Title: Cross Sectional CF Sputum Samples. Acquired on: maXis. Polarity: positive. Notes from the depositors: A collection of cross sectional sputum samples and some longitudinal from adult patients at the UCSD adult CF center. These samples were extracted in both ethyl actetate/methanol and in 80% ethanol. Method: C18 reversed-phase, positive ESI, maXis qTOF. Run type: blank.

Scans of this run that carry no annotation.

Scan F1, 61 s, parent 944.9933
{"mz": [132.9901,135.0035,165.0634,300.1444,531.4601,608.9745,655.8680,742.8720,815.0276,826.8174,849.9960,851.9213,858.6476,944.9792], "relInt": [7144,6999,6142,5857,8713,5857,6999,6283,5857,6428,7430,6283,5571,10000]}

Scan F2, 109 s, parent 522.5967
{"mz": [85.0312,155.0104,155.1789,173.0180,179.1081,184.0733,191.1810,227.1988,241.0983,335.2655,338.1040,340.2926,368.3853,522.5925], "relInt": [1230,1270,1428,1230,1151,1171,1190,1707,1171,1190,2183,1210,1171,10000]}

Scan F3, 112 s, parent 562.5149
{"mz": [116.9880,177.0072,184.0709,197.0216,210.0802,219.1129,269.7303,284.2932,295.1883,340.2852,402.1035,503.2882,560.4973,562.5160], "relInt": [1488,923,1130,979,1111,961,923,979,1017,979,1036,1111,2391,10000]}

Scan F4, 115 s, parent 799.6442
{"mz": [126.0561,138.0562,168.0652,176.9123,184.0732,185.0761,186.0766,204.0837,264.2699,366.1408,367.1422,520.5050,797.6396,799.6465], "relInt": [690,1819,1247,381,10000,1649,1020,556,1216,1768,402,1041,685,654]}

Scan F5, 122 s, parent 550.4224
{"mz": [93.0712,250.2484,252.2628,264.2675,265.2762,268.2563,282.2776,376.3903,377.3989,378.4075,379.4112,396.4149,407.0744,532.4142], "relInt": [931,1754,1322,10000,2900,1255,2983,1808,945,6885,1444,1120,904,1282]}

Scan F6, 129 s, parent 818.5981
{"mz": [146.9834,184.0734,633.5211,635.5273,757.5114,758.5148,759.5331,760.5357,761.5405,762.5745,797.6816,815.6215,816.5775,818.6019], "relInt": [1312,10000,1404,1759,1436,1605,1790,1296,1775,1266,1188,1698,2639,1157]}

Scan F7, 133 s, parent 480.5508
{"mz": [126.0031,149.0476,181.8001,223.0977,226.2502,239.1549,242.2884,257.3142,259.2246,337.1029,339.2817,366.2028,466.7444,480.5500], "relInt": [1285,1191,1262,1238,1168,1215,1869,1519,1309,2852,1309,1426,1449,10000]}

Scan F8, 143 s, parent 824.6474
{"mz": [95.0860,146.9833,184.0734,185.0733,186.0803,208.9037,273.1269,305.9785,306.0208,680.3556,806.5995,820.6525,821.6554,824.6502], "relInt": [850,760,10000,1043,839,771,805,760,782,828,771,839,1021,1293]}

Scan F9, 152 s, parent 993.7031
{"mz": [178.9832,263.2632,601.5068,654.4026,654.6213,667.6550,711.9704,736.4330,740.0627,757.6057,815.6350,830.7203,990.6903,993.7049], "relInt": [1303,1995,1250,1915,1622,1224,1462,1357,1462,1170,1170,1250,1490,10000]}

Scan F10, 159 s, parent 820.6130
{"mz": [97.1048,111.1208,130.0675,146.9808,184.0741,205.1655,269.0065,334.2802,359.0899,635.5391,639.5177,758.5366,818.6234,820.6201], "relInt": [1053,1143,950,1692,10000,934,1024,950,964,1276,964,1514,1335,1395]}

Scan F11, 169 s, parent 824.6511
{"mz": [146.9776,184.0737,185.0773,233.0221,256.0819,280.2729,305.9726,478.3386,551.5315,578.5057,584.8246,653.4074,653.9258,765.5395], "relInt": [1760,10000,1180,1160,1428,1263,1118,1221,1284,1511,1035,1305,1097,1284]}

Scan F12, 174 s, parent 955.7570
{"mz": [226.9526,336.2356,599.4930,599.5141,601.5037,657.5099,726.5801,756.5521,783.5673,792.4595,816.5943,880.7384,882.7538,955.7545], "relInt": [524,486,629,704,591,486,457,644,562,479,464,1130,494,10000]}

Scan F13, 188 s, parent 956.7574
{"mz": [158.1223,169.0174,270.8419,284.8470,289.9771,520.8044,554.7515,593.2522,599.5779,664.5206,819.6198,824.4758,842.4845,956.7647], "relInt": [2798,2901,2798,3368,2798,2747,3058,3213,3058,3110,2695,2644,2644,10000]}

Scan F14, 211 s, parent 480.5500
{"mz": [91.0533,98.9846,161.0151,162.0472,162.9963,164.9583,177.0102,184.8928,185.8889,242.8508,285.2767,337.1468,338.1184,480.5479], "relInt": [1357,1522,1152,1152,1522,1235,1091,1338,1399,1091,1501,1070,1482,10000]}

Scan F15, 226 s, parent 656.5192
{"mz": [134.0219,162.0510,226.9488,242.8520,294.1072,315.1362,325.2092,375.8789,459.2889,588.5287,588.5918,589.5339,596.4039,597.4141], "relInt": [1143,1143,2993,1227,1122,1331,1206,1414,1143,10000,1809,7295,1476,1164]}

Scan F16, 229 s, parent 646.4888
{"mz": [158.9634,201.1224,211.0584,262.2515,270.0312,280.8918,311.3049,340.2967,347.7926,423.1035,462.2416,576.5177,588.5314,589.5284], "relInt": [1243,1768,1204,1146,1126,1340,1301,1107,1340,1185,1107,1437,10000,2622]}

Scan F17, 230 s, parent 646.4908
{"mz": [80.9482,147.0259,208.8927,216.9152,217.9734,262.2506,282.1632,385.1509,387.7848,588.5303,589.5303,590.4968,609.5942,643.5538], "relInt": [1266,1113,1354,1113,1223,1266,1135,1462,1637,10000,4497,1179,1266,1135]}

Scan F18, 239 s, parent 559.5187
{"mz": [83.0814,90.9738,120.0027,148.9024,151.0080,158.9612,216.9387,242.8648,306.0911,376.1494,385.1159,421.1563,539.5116,559.5144], "relInt": [769,697,661,757,709,589,709,577,649,589,745,577,793,10000]}

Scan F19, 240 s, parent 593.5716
{"mz": [105.0070,133.0844,147.0501,196.8661,250.2530,262.2536,263.2562,263.3251,264.2647,281.2671,312.3252,558.5616,576.5810,590.5248], "relInt": [1259,1276,1259,1191,1560,10000,2986,1158,1292,1577,1393,1208,1326,1241]}
